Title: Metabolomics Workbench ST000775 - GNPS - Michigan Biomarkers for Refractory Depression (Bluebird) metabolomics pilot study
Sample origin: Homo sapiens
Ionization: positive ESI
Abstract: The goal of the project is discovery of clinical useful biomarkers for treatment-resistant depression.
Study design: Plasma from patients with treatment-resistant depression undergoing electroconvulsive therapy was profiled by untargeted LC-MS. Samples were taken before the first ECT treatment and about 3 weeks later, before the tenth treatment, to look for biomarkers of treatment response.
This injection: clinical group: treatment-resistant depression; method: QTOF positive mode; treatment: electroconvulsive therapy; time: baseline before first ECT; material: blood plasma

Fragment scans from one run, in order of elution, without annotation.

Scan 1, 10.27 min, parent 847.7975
263.237 [5.4%] | 313.273 [5.2%] | 524.475 [4.8%] | 547.470 [45.5%] | 548.473 [70.1%] | 549.485 [70.9%] | 550.488 [100.0%] | 551.501 [21.7%] | 552.505 [35.9%] | 573.485 [61.9%] | 574.488 [97.7%] | 575.500 [43.6%] | 576.503 [77.2%] | 577.516 [6.0%] | 578.520 [12.4%] | 601.516 [34.4%] | 602.520 [71.6%] | 603.531 [4.6%] | 604.534 [10.1%] | 812.720 [11.5%] | 830.728 [40.9%] | 845.038 [7.6%]

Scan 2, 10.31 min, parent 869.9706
175.151 [13.6%] | 250.258 [16.2%] | 548.454 [24.1%] | 550.487 [40.2%] | 568.472 [16.3%] | 570.751 [24.6%] | 571.443 [24.6%] | 572.541 [16.4%] | 572.563 [48.6%] | 572.591 [60.9%] | 574.499 [32.8%] | 598.580 [16.8%] | 598.610 [50.3%] | 599.472 [29.3%] | 599.509 [33.6%] | 624.500 [34.2%] | 811.641 [29.3%] | 818.688 [29.4%] | 834.746 [39.6%] | 852.750 [30.0%] | 852.821 [100.0%] | 855.697 [90.2%]

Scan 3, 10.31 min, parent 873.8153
261.223 [11.3%] | 262.226 [5.3%] | 263.238 [9.3%] | 264.241 [4.8%] | 313.275 [8.2%] | 337.275 [4.8%] | 339.291 [5.9%] | 550.491 [7.2%] | 573.486 [48.1%] | 574.489 [66.7%] | 575.500 [79.8%] | 576.503 [100.0%] | 577.517 [46.6%] | 578.520 [64.7%] | 599.501 [69.9%] | 600.504 [97.1%] | 601.519 [24.1%] | 602.520 [46.1%] | 604.537 [6.1%] | 838.736 [21.6%] | 856.743 [93.4%] | 870.970 [10.2%]

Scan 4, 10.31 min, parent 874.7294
261.222 [5.3%] | 262.227 [4.3%] | 263.237 [5.3%] | 264.241 [3.7%] | 313.274 [4.1%] | 314.277 [3.6%] | 573.487 [15.0%] | 574.491 [44.2%] | 575.498 [74.9%] | 576.505 [94.4%] | 577.509 [100.0%] | 578.522 [44.6%] | 579.525 [46.0%] | 599.504 [26.0%] | 600.506 [80.8%] | 601.509 [92.7%] | 602.521 [21.1%] | 603.525 [25.4%] | 839.737 [14.5%] | 856.742 [4.4%] | 857.749 [81.7%] | 871.969 [7.6%]

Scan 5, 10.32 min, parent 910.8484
262.252 [7.0%] | 264.268 [5.5%] | 287.237 [6.4%] | 313.261 [10.0%] | 339.291 [9.3%] | 563.498 [36.2%] | 577.517 [55.3%] | 587.502 [6.9%] | 589.518 [100.0%] | 591.531 [12.1%] | 601.516 [15.7%] | 606.622 [4.6%] | 611.500 [59.4%] | 612.607 [17.5%] | 613.517 [26.2%] | 615.537 [4.7%] | 623.498 [18.6%] | 625.516 [25.9%] | 637.515 [42.3%] | 651.529 [32.8%] | 892.842 [85.0%] | 893.756 [75.4%]

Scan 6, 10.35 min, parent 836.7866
521.454 [10.4%] | 523.471 [17.8%] | 535.475 [15.0%] | 536.475 [40.9%] | 537.477 [84.1%] | 538.488 [76.3%] | 539.492 [75.5%] | 548.471 [11.1%] | 549.481 [21.8%] | 550.491 [20.4%] | 551.498 [35.1%] | 561.485 [21.8%] | 562.490 [73.8%] | 563.492 [100.0%] | 564.506 [22.7%] | 565.509 [33.8%] | 575.499 [13.9%] | 576.503 [63.7%] | 577.506 [87.3%] | 578.521 [35.4%] | 579.523 [53.6%] | 591.528 [25.3%]

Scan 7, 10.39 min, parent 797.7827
495.441 [11.6%] | 496.444 [18.6%] | 523.471 [57.2%] | 524.474 [100.0%] | 551.502 [27.3%] | 552.506 [61.5%] | 579.535 [4.5%] | 580.537 [12.8%]

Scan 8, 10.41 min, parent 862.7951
561.488 [24.8%] | 562.488 [62.9%] | 563.497 [100.0%] | 564.503 [71.2%] | 565.510 [98.5%] | 566.524 [21.5%] | 567.521 [13.3%] | 574.492 [12.1%] | 575.494 [32.1%] | 576.505 [41.1%] | 577.508 [33.8%] | 587.506 [14.4%] | 588.506 [40.6%] | 589.513 [61.2%] | 591.529 [22.0%] | 601.521 [15.6%] | 602.529 [31.2%] | 603.528 [67.0%] | 604.535 [43.5%] | 605.541 [60.9%] | 844.835 [64.9%] | 845.748 [14.6%]

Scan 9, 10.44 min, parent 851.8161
549.482 [13.8%] | 550.490 [41.2%] | 551.494 [71.2%] | 552.499 [71.1%] | 553.509 [43.6%] | 554.512 [32.5%] | 575.500 [11.6%] | 576.504 [51.4%] | 577.508 [100.0%] | 578.513 [96.3%] | 579.523 [33.1%] | 580.527 [28.0%] | 604.538 [9.5%] | 605.540 [21.5%] | 606.543 [21.3%] | 834.752 [7.3%]

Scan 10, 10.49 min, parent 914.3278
608.858 [10.1%] | 609.865 [75.9%] | 610.871 [82.1%] | 611.877 [67.1%] | 612.884 [42.1%] | 613.891 [18.6%] | 614.893 [3.0%] | 914.320 [100.0%]

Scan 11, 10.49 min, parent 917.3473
610.915 [4.9%] | 611.878 [29.6%] | 612.882 [100.0%] | 613.888 [80.9%] | 614.896 [20.8%] | 914.403 [4.8%] | 917.339 [72.8%]

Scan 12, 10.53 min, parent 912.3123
591.534 [3.5%] | 606.847 [2.4%] | 607.853 [26.9%] | 608.859 [30.4%] | 609.866 [28.0%] | 610.873 [21.0%] | 611.878 [15.1%] | 612.883 [9.7%] | 613.516 [1.2%] | 613.889 [4.1%] | 625.525 [1.3%] | 894.861 [3.7%] | 905.751 [2.1%] | 912.314 [100.0%]

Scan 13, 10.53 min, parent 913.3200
591.533 [2.8%] | 592.540 [1.5%] | 607.854 [4.5%] | 608.860 [36.7%] | 609.867 [44.2%] | 610.872 [38.2%] | 611.879 [25.1%] | 612.885 [16.4%] | 613.891 [6.0%] | 894.861 [5.0%] | 895.865 [3.5%] | 913.320 [100.0%]

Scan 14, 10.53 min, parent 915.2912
609.866 [13.6%] | 610.872 [96.6%] | 611.878 [100.0%] | 612.884 [67.4%] | 613.890 [29.0%] | 614.892 [4.3%]

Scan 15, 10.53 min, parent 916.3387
610.874 [13.9%] | 611.878 [89.0%] | 612.885 [84.8%] | 613.892 [44.1%] | 614.896 [6.1%] | 913.400 [3.1%] | 916.337 [100.0%]

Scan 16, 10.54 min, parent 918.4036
611.900 [5.4%] | 612.885 [29.6%] | 613.890 [100.0%] | 614.899 [29.7%]

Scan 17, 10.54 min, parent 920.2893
612.887 [3.2%] | 613.892 [37.8%] | 614.895 [86.4%] | 615.898 [100.0%] | 616.900 [4.8%]

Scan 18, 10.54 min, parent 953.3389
59.062 [8.1%] | 578.539 [7.1%] | 579.524 [10.3%] | 603.528 [11.2%] | 603.586 [5.3%] | 604.511 [6.0%] | 604.540 [23.1%] | 605.543 [36.0%] | 606.549 [13.9%] | 607.544 [9.9%] | 631.566 [19.3%] | 634.607 [4.9%] | 652.532 [12.5%] | 653.539 [23.4%] | 654.546 [5.6%] | 678.543 [5.1%] | 759.574 [13.9%] | 868.752 [10.8%] | 935.818 [12.7%] | 936.778 [13.8%] | 936.810 [5.5%] | 953.339 [100.0%]

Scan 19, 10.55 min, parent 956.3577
59.063 [5.7%] | 100.113 [3.7%] | 602.544 [1.2%] | 673.509 [0.8%] | 762.598 [1.6%] | 939.789 [1.4%] | 956.355 [100.0%]

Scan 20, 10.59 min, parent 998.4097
88.075 [17.5%] | 100.114 [13.5%] | 165.097 [6.7%] | 195.034 [9.6%] | 355.074 [9.8%] | 445.119 [6.9%] | 656.475 [6.7%] | 804.578 [7.4%] | 830.720 [7.5%] | 850.784 [7.6%] | 855.687 [6.7%] | 855.733 [42.0%] | 855.762 [21.9%] | 856.711 [9.5%] | 856.771 [15.3%] | 882.778 [27.1%] | 932.786 [10.0%] | 963.334 [8.1%] | 981.716 [6.1%] | 981.760 [14.3%] | 982.771 [17.9%] | 998.409 [100.0%]

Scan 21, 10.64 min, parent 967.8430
59.063 [4.9%] | 882.759 [22.2%] | 885.795 [0.8%] | 907.702 [1.3%] | 907.771 [0.9%] | 931.779 [3.7%] | 950.855 [0.9%] | 964.727 [0.8%] | 967.837 [100.0%]

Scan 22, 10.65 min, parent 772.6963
83.088 [3.2%] | 100.114 [35.5%] | 184.075 [5.6%] | 343.192 [16.7%] | 344.201 [10.9%] | 369.348 [2.3%] | 369.359 [3.7%] | 370.347 [4.4%] | 772.695 [100.0%]

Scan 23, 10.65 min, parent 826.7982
523.472 [5.7%] | 524.474 [19.2%] | 525.476 [21.9%] | 551.497 [30.5%] | 552.504 [91.5%] | 553.509 [100.0%] | 579.533 [3.7%] | 580.535 [13.5%] | 581.539 [19.4%]

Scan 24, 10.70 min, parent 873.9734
252.269 [16.7%] | 573.478 [15.2%] | 573.505 [8.2%] | 574.490 [32.1%] | 574.568 [16.5%] | 574.595 [47.3%] | 575.510 [39.4%] | 576.505 [100.0%] | 576.605 [13.0%] | 577.508 [14.1%] | 577.533 [13.4%] | 578.521 [20.8%] | 599.491 [8.4%] | 599.516 [14.8%] | 600.510 [70.8%] | 600.604 [7.3%] | 601.500 [7.1%] | 601.523 [21.6%] | 602.518 [22.3%] | 856.727 [18.6%] | 856.763 [31.9%] | 856.857 [45.7%]

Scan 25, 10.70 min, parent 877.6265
265.252 [4.7%] | 575.502 [21.9%] | 576.506 [35.4%] | 577.516 [83.4%] | 578.519 [100.0%] | 579.533 [20.0%] | 580.535 [32.6%] | 603.532 [65.5%] | 604.535 [90.0%] | 605.549 [3.7%] | 606.550 [7.0%] | 860.776 [12.1%] | 874.986 [6.2%]

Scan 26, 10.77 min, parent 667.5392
135.116 [3.3%] | 147.117 [4.7%] | 161.132 [5.4%] | 175.148 [3.1%] | 243.211 [3.8%] | 369.350 [84.2%] | 370.354 [100.0%]

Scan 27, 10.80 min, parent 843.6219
116.968 [3.7%] | 195.036 [100.0%] | 843.624 [21.3%]

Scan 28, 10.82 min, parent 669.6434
369.352 [22.5%] | 370.354 [77.7%] | 371.359 [100.0%] | 372.362 [45.6%]

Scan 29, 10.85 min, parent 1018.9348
369.351 [18.7%] | 370.354 [12.5%] | 579.528 [1.4%] | 648.571 [1.6%] | 673.602 [1.9%] | 738.698 [3.0%] | 782.572 [1.3%] | 857.771 [2.1%] | 858.750 [1.9%] | 883.779 [4.0%] | 884.785 [3.2%] | 884.823 [1.6%] | 899.766 [1.6%] | 911.775 [1.8%] | 933.754 [2.3%] | 933.779 [1.9%] | 933.804 [2.3%] | 936.852 [1.9%] | 958.757 [4.3%] | 959.762 [23.9%] | 960.825 [1.5%] | 1018.930 [100.0%]

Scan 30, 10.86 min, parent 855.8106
551.502 [5.2%] | 552.501 [15.2%] | 553.508 [24.2%] | 554.511 [18.1%] | 579.532 [6.5%] | 580.537 [18.7%] | 581.541 [36.2%] | 582.544 [30.5%] | 607.570 [1.2%] | 609.569 [2.0%] | 610.575 [1.8%] | 855.808 [100.0%]

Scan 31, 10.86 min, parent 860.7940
561.522 [48.4%] | 563.540 [100.0%] | 565.554 [10.3%] | 573.489 [3.6%] | 575.504 [25.5%] | 587.540 [95.6%] | 589.535 [10.4%] | 589.563 [9.4%] | 601.517 [15.9%] | 603.516 [3.2%] | 615.568 [3.1%] | 825.785 [3.2%] | 843.781 [21.7%] | 857.759 [19.1%]

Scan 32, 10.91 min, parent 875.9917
552.493 [3.0%] | 575.504 [45.2%] | 576.505 [99.9%] | 577.522 [53.1%] | 578.522 [93.8%] | 601.518 [41.8%] | 602.522 [100.0%] | 602.621 [6.9%] | 603.535 [8.0%] | 604.543 [15.6%] | 858.762 [22.0%] | 872.960 [4.3%]

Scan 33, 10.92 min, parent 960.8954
100.113 [6.1%] | 415.357 [1.8%] | 441.372 [1.7%] | 577.514 [3.1%] | 579.521 [1.0%] | 603.528 [7.7%] | 605.544 [8.0%] | 607.563 [5.6%] | 631.561 [4.1%] | 645.529 [3.5%] | 673.513 [4.0%] | 737.640 [24.9%] | 925.799 [2.6%] | 943.811 [12.6%] | 960.882 [100.0%]

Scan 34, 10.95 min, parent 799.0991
217.018 [46.8%] | 411.046 [100.0%] | 587.050 [5.4%] | 605.059 [7.1%] | 605.081 [16.2%] | 799.105 [18.5%]

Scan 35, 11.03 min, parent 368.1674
60.048 [7.5%] | 83.085 [5.7%] | 102.091 [16.7%] | 146.105 [10.0%] | 159.116 [7.8%] | 161.853 [7.9%] | 174.127 [8.2%] | 181.097 [11.2%] | 195.032 [17.4%] | 205.876 [24.8%] | 229.911 [9.4%] | 247.948 [48.9%] | 273.256 [17.1%] | 307.981 [100.0%] | 308.002 [12.1%] | 315.194 [14.7%] | 333.248 [25.2%] | 333.290 [50.4%] | 351.234 [20.7%] | 351.251 [7.8%] | 351.286 [23.3%] | 351.319 [27.2%]

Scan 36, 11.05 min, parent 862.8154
561.522 [5.4%] | 563.534 [72.1%] | 565.554 [35.5%] | 575.502 [9.0%] | 577.518 [13.3%] | 589.552 [100.0%] | 591.568 [9.6%] | 603.533 [7.8%] | 845.791 [15.2%] | 862.810 [98.2%]

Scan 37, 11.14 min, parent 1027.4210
616.925 [3.1%] | 633.923 [12.2%] | 634.932 [100.0%] | 635.934 [13.0%] | 760.012 [12.7%] | 902.346 [3.3%] | 1027.422 [87.5%]

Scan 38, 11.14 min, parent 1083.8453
116.969 [3.5%] | 195.036 [79.4%] | 1083.842 [100.0%]

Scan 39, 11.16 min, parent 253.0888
59.063 [43.8%] | 88.937 [3.3%] | 116.968 [79.0%] | 134.978 [7.2%] | 152.989 [3.6%] | 195.036 [100.0%] | 253.090 [11.7%]

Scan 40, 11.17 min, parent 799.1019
217.017 [46.5%] | 393.041 [4.0%] | 411.046 [100.0%] | 587.060 [4.0%] | 605.076 [29.7%] | 799.104 [21.5%]

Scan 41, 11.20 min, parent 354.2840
55.060 [2.2%] | 59.051 [9.4%] | 59.059 [2.0%] | 87.046 [6.3%] | 89.063 [4.8%] | 101.098 [2.0%] | 103.076 [40.6%] | 163.134 [5.7%] | 175.133 [27.1%] | 186.996 [2.7%] | 195.039 [1.8%] | 217.026 [3.1%] | 221.138 [1.9%] | 232.986 [3.5%] | 233.993 [2.5%] | 268.996 [1.6%] | 273.258 [1.6%] | 294.007 [5.3%] | 298.231 [1.7%] | 337.208 [2.4%] | 337.243 [6.2%] | 354.285 [100.0%]

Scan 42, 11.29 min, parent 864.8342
563.536 [18.8%] | 565.552 [63.1%] | 577.519 [21.6%] | 579.535 [5.8%] | 591.568 [100.0%] | 593.598 [4.5%] | 605.549 [3.7%] | 847.809 [15.5%]

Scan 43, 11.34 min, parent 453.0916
217.018 [35.9%] | 259.065 [100.0%] | 453.096 [30.9%]

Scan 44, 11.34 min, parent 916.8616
369.352 [9.4%] | 547.477 [6.9%] | 573.484 [8.1%] | 575.493 [9.0%] | 589.547 [6.4%] | 601.515 [8.2%] | 612.872 [12.6%] | 612.896 [14.7%] | 613.901 [9.3%] | 617.553 [7.9%] | 617.582 [51.4%] | 619.601 [100.0%] | 631.563 [5.5%] | 643.601 [78.7%] | 645.619 [28.1%] | 671.629 [17.1%] | 671.664 [9.4%] | 673.667 [6.3%] | 821.451 [5.0%] | 899.813 [15.0%] | 899.858 [11.2%] | 913.873 [6.9%]

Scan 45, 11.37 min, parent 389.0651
116.968 [28.7%] | 134.978 [4.2%] | 195.036 [100.0%] | 371.055 [21.1%] | 389.063 [7.6%]

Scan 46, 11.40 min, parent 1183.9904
429.373 [74.3%] | 445.368 [26.6%] | 1183.992 [100.0%]

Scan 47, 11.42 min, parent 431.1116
116.968 [21.0%] | 134.979 [3.0%] | 195.036 [76.2%] | 237.083 [100.0%] | 431.112 [8.7%]

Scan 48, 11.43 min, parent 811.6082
59.064 [1.0%] | 135.118 [0.8%] | 184.075 [9.6%] | 323.227 [1.7%] | 369.354 [15.2%] | 382.272 [1.0%] | 383.246 [3.4%] | 524.478 [2.1%] | 537.491 [4.5%] | 538.485 [3.3%] | 551.508 [1.6%] | 552.496 [2.5%] | 552.513 [2.0%] | 566.530 [1.2%] | 751.543 [2.0%] | 751.588 [13.5%] | 752.571 [1.0%] | 769.596 [1.7%] | 776.640 [0.8%] | 793.640 [1.2%] | 794.742 [0.8%] | 811.615 [100.0%]

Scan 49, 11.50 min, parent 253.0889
59.063 [42.2%] | 88.938 [3.2%] | 114.952 [3.3%] | 116.969 [75.8%] | 134.979 [6.3%] | 195.037 [100.0%] | 253.089 [11.6%]

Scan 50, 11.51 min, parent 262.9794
82.998 [10.4%] | 101.009 [24.2%] | 101.950 [30.1%] | 104.993 [54.2%] | 105.029 [4.9%] | 116.969 [12.7%] | 142.036 [7.2%] | 142.976 [16.0%] | 143.021 [14.8%] | 143.056 [29.2%] | 160.988 [6.6%] | 161.064 [9.3%] | 161.987 [5.9%] | 162.008 [17.5%] | 180.976 [5.0%] | 181.014 [5.9%] | 195.034 [33.0%] | 203.030 [6.0%] | 203.054 [5.1%] | 203.075 [10.0%] | 203.112 [17.6%] | 262.982 [100.0%]

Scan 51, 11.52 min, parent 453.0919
217.018 [29.4%] | 259.063 [100.0%] | 453.093 [26.7%]

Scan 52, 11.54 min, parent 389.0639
116.969 [29.1%] | 134.979 [4.1%] | 195.037 [100.0%] | 371.056 [19.8%] | 389.067 [6.6%]

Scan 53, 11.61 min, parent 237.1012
88.938 [6.8%] | 114.953 [5.5%] | 116.969 [100.0%] | 134.979 [9.9%] | 195.037 [67.9%]

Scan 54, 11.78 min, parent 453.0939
217.018 [30.9%] | 259.064 [100.0%] | 453.093 [29.4%]

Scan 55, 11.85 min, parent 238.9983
59.052 [5.4%] | 77.040 [5.4%] | 80.949 [6.0%] | 88.939 [3.7%] | 105.034 [16.4%] | 114.956 [3.6%] | 116.968 [64.7%] | 117.971 [21.1%] | 118.974 [3.6%] | 133.091 [5.6%] | 134.981 [3.0%] | 135.984 [2.3%] | 152.890 [3.1%] | 163.075 [32.5%] | 180.978 [11.1%] | 195.038 [8.0%] | 196.039 [25.3%] | 197.041 [54.5%] | 221.145 [2.7%] | 221.169 [2.4%] | 222.160 [3.4%] | 239.000 [100.0%]

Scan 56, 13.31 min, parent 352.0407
59.063 [4.5%] | 146.873 [18.4%] | 148.889 [23.7%] | 195.038 [3.6%] | 232.983 [100.0%] | 250.993 [16.6%] | 292.017 [7.8%] | 293.005 [61.5%] | 311.012 [10.0%] | 335.280 [7.7%] | 352.040 [13.0%]

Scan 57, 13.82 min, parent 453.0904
217.018 [27.9%] | 259.064 [100.0%] | 453.093 [25.7%]

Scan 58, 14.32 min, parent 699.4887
429.236 [0.8%] | 579.532 [21.5%] | 601.513 [24.6%] | 639.165 [1.0%] | 699.491 [100.0%]

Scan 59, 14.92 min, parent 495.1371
217.018 [16.1%] | 238.999 [6.5%] | 259.065 [100.0%] | 301.073 [11.1%] | 301.139 [6.9%] | 374.938 [13.0%] | 374.992 [6.8%] | 390.963 [5.4%] | 413.268 [9.2%] | 434.932 [5.3%] | 435.024 [4.0%] | 495.141 [27.7%]

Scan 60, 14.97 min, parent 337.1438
59.063 [26.4%] | 116.968 [5.1%] | 126.092 [5.0%] | 143.119 [5.9%] | 174.921 [3.9%] | 195.036 [13.9%] | 196.041 [6.4%] | 201.046 [17.5%] | 216.948 [11.3%] | 217.021 [6.9%] | 232.972 [6.1%] | 232.987 [3.3%] | 237.081 [8.1%] | 238.085 [10.9%] | 254.977 [5.8%] | 276.908 [5.1%] | 276.953 [5.3%] | 277.025 [14.8%] | 278.035 [3.4%] | 279.094 [100.0%] | 337.141 [38.4%]
